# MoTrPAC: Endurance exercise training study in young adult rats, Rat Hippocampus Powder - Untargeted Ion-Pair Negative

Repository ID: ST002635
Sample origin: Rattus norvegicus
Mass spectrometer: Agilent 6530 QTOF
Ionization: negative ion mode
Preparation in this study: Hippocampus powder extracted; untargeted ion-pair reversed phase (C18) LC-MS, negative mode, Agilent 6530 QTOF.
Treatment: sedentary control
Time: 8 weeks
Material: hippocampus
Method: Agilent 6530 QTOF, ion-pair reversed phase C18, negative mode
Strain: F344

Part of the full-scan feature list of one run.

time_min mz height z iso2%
10.55 408.130 1.6e4 1 -
10.55 345.135 8.1e3 1 -
10.55 713.258 6.6e3 1 -
10.55 430.112 5.0e3 1 -
10.60 146.966 5.6e3 - -
10.63 579.027 2.4e4 1 7
10.66 686.142 1.7e4 1 14
10.71 784.149 2.7e4 1 9
10.71 806.131 7.3e3 1 12
10.73 991.209 9.3e3 1 28
10.81 663.114 1.8e4 1 -
10.81 320.062 1.0e4 1 -
10.81 685.096 6.3e3 1 -
10.85 849.039 1.1e4 1 8
10.85 871.022 5.9e3 1 10
10.88 505.988 3.4e4 1 4
10.88 1012.984 7.8e3 1 12
10.88 1034.966 7.0e3 1 11
10.88 728.152 5.9e3 1 17
10.90 527.970 7.6e3 1 6
10.91 982.991 3.0e5 1 4
10.91 980.016 2.4e5 1 4
10.91 1033.989 1.1e4 - -
10.91 955.972 1.1e4 - -
10.96 652.046 1.3e4 1 11
11.25 1124.086 6.2e3 1 25
11.26 130.945 5.9e3 - -
11.28 1071.175 7.0e4 1 22
11.28 1093.157 3.1e4 1 20
11.28 1115.140 1.4e4 1 22
11.28 1137.120 7.8e3 1 25
11.29 326.193 1.8e4 1 -
11.29 124.984 1.1e4 - -
11.36 766.106 2.0e5 1 11
11.36 788.087 5.7e4 1 11
11.38 810.070 1.6e4 1 14
11.38 895.047 1.4e4 1 10
11.38 873.065 1.2e4 1 14
11.38 1065.001 6.1e3 1 14
11.46 830.099 1.1e4 1 15
11.48 808.117 3.6e4 1 16
11.89 399.323 6.4e3 1 -
11.91 402.297 6.5e3 1 -
13.42 514.285 5.5e3 1 -
13.46 558.328 5.4e3 1 -
13.47 473.218 1.5e4 1 8
13.77 542.334 2.7e5 1 7
13.77 539.359 2.3e5 1 7
13.77 61.989 1.0e5 - -
13.77 1019.704 1.5e4 1 23
13.77 146.966 1.0e4 - -
13.77 515.314 5.4e3 1 46
13.97 59.014 6.5e3 - -
14.17 365.229 3.1e4 1 -
14.17 302.233 5.1e3 - -
14.22 471.251 5.1e3 - -
14.27 470.261 1.4e4 1 15
14.27 654.419 6.9e3 - -
14.37 265.149 9.7e5 1 5
14.37 718.519 9.4e4 - -
14.37 350.126 6.7e4 1 -
14.37 554.288 4.3e4 1 13
14.37 841.422 2.6e4 - -
14.37 435.103 1.6e4 - -
14.37 730.531 1.5e4 - -
14.37 663.457 1.4e4 - -
14.37 96.960 7.4e3 - -
14.37 1186.141 5.0e3 - -
14.39 529.353 2.6e5 1 -
14.39 638.262 3.2e4 - -
14.39 563.308 1.3e4 - -
14.39 926.398 1.2e4 - -
14.39 429.153 1.1e4 1 -
14.39 585.290 6.4e3 - -
14.39 692.459 4.9e3 - -
14.41 520.078 6.0e3 - -
14.45 561.344 1.2e4 1 -
14.45 470.250 8.6e3 1 14
14.45 298.149 6.7e3 - -
14.52 979.998 1.9e4 1 -
14.54 1197.693 2.1e4 1 -
14.54 572.299 5.8e3 - -
14.55 1156.645 2.0e4 1 28
14.55 1112.619 1.4e4 1 22
14.55 1153.670 1.3e4 1 28
14.55 1109.642 1.1e4 1 22
14.55 1068.594 9.6e3 1 20
14.55 1065.618 6.2e3 1 27
14.59 982.971 1.4e4 - -
14.59 1024.570 6.1e3 1 24
14.59 481.291 5.0e3 1 -
14.59 980.543 5.0e3 1 15
14.60 572.311 5.4e3 - -
14.62 311.169 1.1e5 1 -
14.62 575.374 3.8e4 - -
14.62 980.015 1.7e4 1 -
14.65 619.280 2.2e5 - -
14.65 311.164 1.1e5 1 6
14.65 575.364 3.7e4 - -
14.65 704.256 2.5e4 - -
14.67 421.227 2.7e4 1 9
14.67 396.145 1.6e4 1 -
14.67 576.376 1.3e4 - -
14.67 124.983 8.3e3 - -
14.67 481.124 7.3e3 1 -
14.67 301.166 6.7e3 - -
14.67 953.446 6.0e3 1 25
14.67 361.187 5.7e3 - -
14.69 326.187 1.1e4 - -
14.69 481.116 8.0e3 1 -
14.69 146.965 7.6e3 - -
14.69 199.169 6.9e3 - -
14.69 809.586 5.6e3 1 -
14.69 566.099 5.6e3 - -
14.69 393.170 5.6e3 - -
14.72 643.289 1.4e4 1 -
14.72 556.277 7.7e3 - -
14.74 619.288 2.3e5 1 8
14.74 701.290 1.5e4 1 9
14.74 531.272 1.4e4 1 -
14.74 808.596 8.2e3 1 -
14.74 874.220 7.5e3 1 -
14.75 704.266 3.2e4 1 11
14.75 789.243 1.2e4 1 11
14.75 1138.657 7.1e3 1 24
14.77 568.267 8.2e4 1 8
14.77 1050.603 2.0e4 1 20
14.77 653.245 1.5e4 1 10
14.77 1047.628 1.2e4 1 24
14.77 1094.630 1.2e4 1 23
14.77 1091.653 7.6e3 1 28
14.77 675.226 6.5e3 1 -
14.77 1135.680 5.4e3 1 30
14.79 915.550 3.7e4 1 18
14.79 962.552 3.0e4 - -
14.79 918.525 2.9e4 1 18
14.79 1006.577 2.8e4 1 16
14.79 959.576 2.7e4 1 22
14.79 393.259 2.3e4 1 -
14.79 555.273 2.1e4 - -
14.79 1003.602 2.1e4 1 20
14.79 544.277 6.1e3 1 -
14.79 1054.635 4.9e3 1 35
14.80 61.989 1.0e5 - -
14.80 871.525 3.6e4 1 16
14.80 827.498 3.3e4 1 14
14.80 783.472 2.5e4 1 14
14.80 874.499 2.5e4 1 15
14.80 919.578 2.0e4 - -
14.80 739.446 1.7e4 1 11
14.80 830.474 1.5e4 - -
14.80 966.583 1.2e4 1 21
14.80 1010.608 8.8e3 1 17
14.80 786.450 7.5e3 - -
14.82 325.184 8.6e4 1 7
14.82 524.278 8.4e4 1 6
14.82 831.530 2.8e4 1 14
14.82 875.555 2.3e4 1 17
14.82 629.319 1.8e4 1 -
14.82 626.345 1.6e4 1 -
14.82 609.255 1.5e4 1 -
14.82 878.532 1.5e4 1 16
14.82 922.557 1.4e4 1 19
14.82 59.014 9.1e3 - -
14.82 695.420 7.8e3 1 15
14.82 694.232 6.6e3 1 -
14.82 410.236 5.5e3 - -
14.84 787.447 3.0e4 1 -
14.84 831.470 3.0e4 1 -
14.84 743.423 2.2e4 - -
14.85 787.504 2.8e4 1 13
14.85 293.179 1.8e4 - -
14.85 410.161 1.3e4 1 -
14.85 834.506 1.1e4 1 -
14.85 590.391 8.4e3 1 -
14.85 557.383 7.4e3 - -
14.89 606.279 1.3e4 - -
14.95 629.321 2.0e4 - -
14.97 500.278 4.3e4 1 -
14.99 605.321 4.5e4 1 8
14.99 602.346 4.4e4 1 8
14.99 571.289 2.5e4 - -
14.99 585.256 9.1e3 1 7
14.99 690.298 5.3e3 - -
15.02 718.417 1.5e4 1 16
15.02 522.284 1.2e4 1 -
15.02 655.421 7.0e3 1 -
15.04 509.289 4.7e4 1 5
15.04 124.985 7.5e3 - -
15.05 980.017 1.8e5 1 5
15.05 339.200 3.1e4 1 -
15.05 1184.700 8.5e3 1 32
15.05 594.267 8.5e3 1 -
15.05 603.402 8.1e3 1 -
15.05 578.345 5.0e3 - -
15.07 982.991 2.3e5 1 4
15.07 597.305 2.0e4 1 11
15.07 1140.673 5.9e3 1 30
15.09 808.598 6.1e3 - -
15.14 554.304 7.5e4 1 6
15.15 557.279 9.1e4 - -
15.22 255.233 6.9e3 1 -
15.22 546.302 5.5e3 - -
15.22 526.296 5.4e3 1 -
15.22 563.271 5.0e3 1 -
15.24 478.294 2.0e4 1 -
15.24 668.314 1.3e4 - -
15.24 544.328 1.0e4 1 -
15.24 524.318 1.0e4 1 -
15.24 753.292 8.6e3 1 -
15.24 838.270 6.9e3 1 10
15.24 662.366 6.7e3 - -
15.24 923.248 5.6e3 - -
15.25 583.337 8.8e4 1 -
15.25 580.362 7.3e4 1 -
15.25 665.341 6.0e3 - -
15.25 1104.685 5.2e3 1 -
15.25 461.293 5.1e3 1 -
15.27 528.310 1.3e4 1 11
15.27 1004.337 5.7e3 1 14
15.29 452.279 2.4e4 1 5
15.29 1078.666 1.3e4 1 24
15.30 437.291 2.5e4 1 5
15.30 722.535 1.3e4 1 20
15.30 227.202 1.1e4 1 -
15.30 605.478 6.8e3 1 -
15.30 480.309 6.8e3 - -
15.30 1075.686 6.4e3 - -
15.32 554.347 2.7e5 1 6
15.32 557.322 2.5e5 1 6
15.32 1052.653 4.5e4 1 21
15.32 146.966 2.9e4 - -
15.32 636.350 2.3e4 1 8
15.32 639.325 1.9e4 1 10
15.32 1137.630 1.6e4 1 24
15.32 1049.678 1.5e4 1 20
15.32 1034.612 7.7e3 1 -
15.32 1031.636 6.4e3 1 24
15.32 1134.656 5.3e3 1 17
15.34 642.299 2.5e4 - -
15.34 727.276 1.2e4 1 10
15.34 897.231 9.4e3 1 -
15.34 987.611 8.0e3 1 22
15.34 721.328 4.9e3 1 -
15.35 812.254 1.6e4 1 10
15.35 990.587 9.8e3 1 -
15.35 946.560 9.5e3 - -
15.35 943.584 9.3e3 1 22
15.35 947.606 7.7e3 - -
15.35 982.209 6.2e3 1 -
15.35 550.335 6.1e3 1 -
15.35 281.249 5.2e3 1 -
15.35 321.211 5.1e3 - -
15.37 902.534 9.9e3 1 -
15.37 899.558 9.9e3 1 25
15.37 855.532 9.3e3 1 19
15.39 811.506 7.6e3 1 22
15.39 858.507 6.6e3 1 -
15.39 906.565 6.1e3 1 16
15.39 950.591 5.5e3 1 18
15.39 973.626 5.1e3 1 25
15.40 478.294 3.3e4 1 -
15.40 421.292 1.8e4 1 -
15.40 859.562 9.0e3 1 16
15.40 563.272 7.7e3 1 -
15.40 903.586 7.3e3 - -
15.40 862.538 6.1e3 1 -
15.40 767.480 5.3e3 1 -
15.42 583.337 1.1e5 1 7
15.42 580.362 8.5e4 1 8
15.42 815.537 9.3e3 1 11
15.42 662.365 8.5e3 1 -
15.42 665.341 8.3e3 1 17
15.42 59.015 8.1e3 - -
15.42 753.292 6.7e3 1 12
15.42 1163.647 5.6e3 1 -
15.44 668.314 1.5e4 1 -
15.44 838.270 8.3e3 1 -
15.44 771.510 8.1e3 1 14
15.44 1104.684 6.7e3 1 27
15.45 848.580 1.5e4 1 17
15.45 923.247 6.2e3 1 -
15.45 727.484 5.2e3 1 -
15.47 327.233 6.3e4 1 3
15.47 409.237 1.2e4 1 -
15.47 822.569 7.8e3 1 -
15.47 677.455 6.6e3 1 -
15.49 412.210 1.7e4 1 -
15.50 599.321 4.4e4 1 7
15.50 684.299 7.3e3 1 -
15.50 640.346 6.0e3 1 -
15.54 436.284 1.3e4 - -
15.54 653.456 9.2e3 1 -
15.55 824.582 1.3e4 1 19
15.55 447.308 1.0e4 1 -
15.57 303.234 5.8e5 1 3
15.57 629.455 1.4e5 1 -
15.57 607.474 8.4e4 1 12
15.57 473.283 5.7e4 1 5
15.57 955.677 1.7e4 1 22
15.57 711.459 1.5e4 1 13
15.57 798.566 1.0e4 1 20
15.59 388.211 7.9e4 1 4
15.59 385.237 4.0e4 1 6
15.59 714.433 1.6e4 1 15
15.59 470.214 1.4e4 1 6
15.59 467.240 1.2e4 1 -
15.59 473.188 8.3e3 1 -
15.60 524.300 1.4e4 1 10
15.60 737.488 7.5e3 1 16
15.60 390.269 5.0e3 - -
15.64 601.418 6.8e3 1 10
15.64 788.521 5.2e3 1 -
15.65 462.299 9.9e4 1 5
15.65 547.277 2.5e4 1 6
15.65 632.255 1.4e4 1 -
15.65 717.232 1.1e4 1 -
15.65 544.300 9.0e3 1 -
15.65 802.209 8.6e3 1 -
15.65 887.187 6.7e3 1 12
15.65 972.164 5.9e3 1 -
15.67 279.233 6.2e3 1 -
15.69 389.297 5.7e3 - -
15.84 826.787 6.1e3 - -
15.87 996.742 6.1e3 1 -
15.87 1166.697 5.9e3 - -
15.89 1081.719 5.5e3 - -
15.89 911.764 5.4e3 - -
15.95 650.265 7.8e3 1 -
15.95 735.243 6.4e3 1 -
15.95 562.313 5.0e3 1 -
15.97 480.310 4.5e4 1 6
15.97 565.288 1.3e4 1 8
16.00 925.262 1.1e4 - -
16.00 664.381 8.0e3 1 12
16.00 1193.694 5.8e3 1 18
16.02 585.353 1.3e5 1 7
16.02 582.378 8.3e4 1 7
16.02 670.330 2.1e4 1 9
16.02 755.307 1.1e4 1 12
16.02 667.355 9.4e3 1 14
16.02 1010.240 9.4e3 - -
16.02 1108.715 8.3e3 1 27
16.02 974.591 5.0e3 1 -
16.03 840.285 1.8e4 1 9
16.03 1095.217 7.2e3 - -
16.03 1180.194 5.3e3 1 -
16.05 255.233 1.9e5 1 2
16.05 511.473 4.0e4 1 6
16.05 533.455 3.0e4 1 6
16.05 778.597 2.7e4 1 13
16.05 340.211 2.1e4 1 -
16.05 337.236 1.9e4 1 6
16.05 419.239 7.3e3 1 -
16.05 615.458 6.1e3 1 -
16.07 422.214 8.0e3 1 -
16.13 611.368 7.4e3 1 -
16.17 559.471 7.2e3 1 7
16.17 537.489 6.3e3 1 10
16.17 804.612 5.8e3 1 -
16.18 281.249 1.5e5 1 3
16.18 366.227 2.4e4 1 -
16.18 331.264 2.3e4 1 3
16.18 363.252 2.3e4 1 -
16.18 448.229 7.1e3 1 -
16.18 635.502 6.0e3 1 18
16.20 563.504 2.6e4 1 11
16.20 585.486 2.3e4 1 9
16.22 445.254 5.9e3 1 -
16.28 464.315 2.1e4 1 7
16.30 549.292 5.0e3 1 -
16.43 911.764 6.1e3 - -
16.45 1081.719 5.9e3 - -
16.45 741.809 5.7e3 - -
16.47 470.262 5.9e3 1 24
16.48 1166.696 5.4e3 - -
16.52 1073.011 5.3e3 2 -
16.55 978.594 2.1e4 1 24
16.55 915.598 1.3e4 1 24
16.55 1062.018 1.2e4 2 -
16.93 547.397 1.0e4 1 -
17.02 951.896 2.5e4 1 41
17.02 447.271 1.2e4 1 -
17.02 532.248 5.4e3 1 -
17.03 283.265 2.7e5 1 2
17.03 567.536 5.0e4 1 11
17.03 589.518 4.8e4 1 12
17.03 365.268 4.4e4 1 3
17.03 368.242 3.7e4 1 4
17.03 450.245 1.2e4 1 -
17.03 671.521 1.1e4 1 13
17.03 674.496 6.6e3 1 16
17.03 453.220 5.5e3 1 -
17.10 916.472 1.6e4 2 -
17.13 309.280 9.5e3 1 -
17.18 1074.019 1.1e4 2 -
17.18 1116.512 5.9e3 2 -
17.20 1063.028 2.6e4 2 -
17.20 1084.033 8.9e3 2 -
17.22 729.636 6.7e3 - -
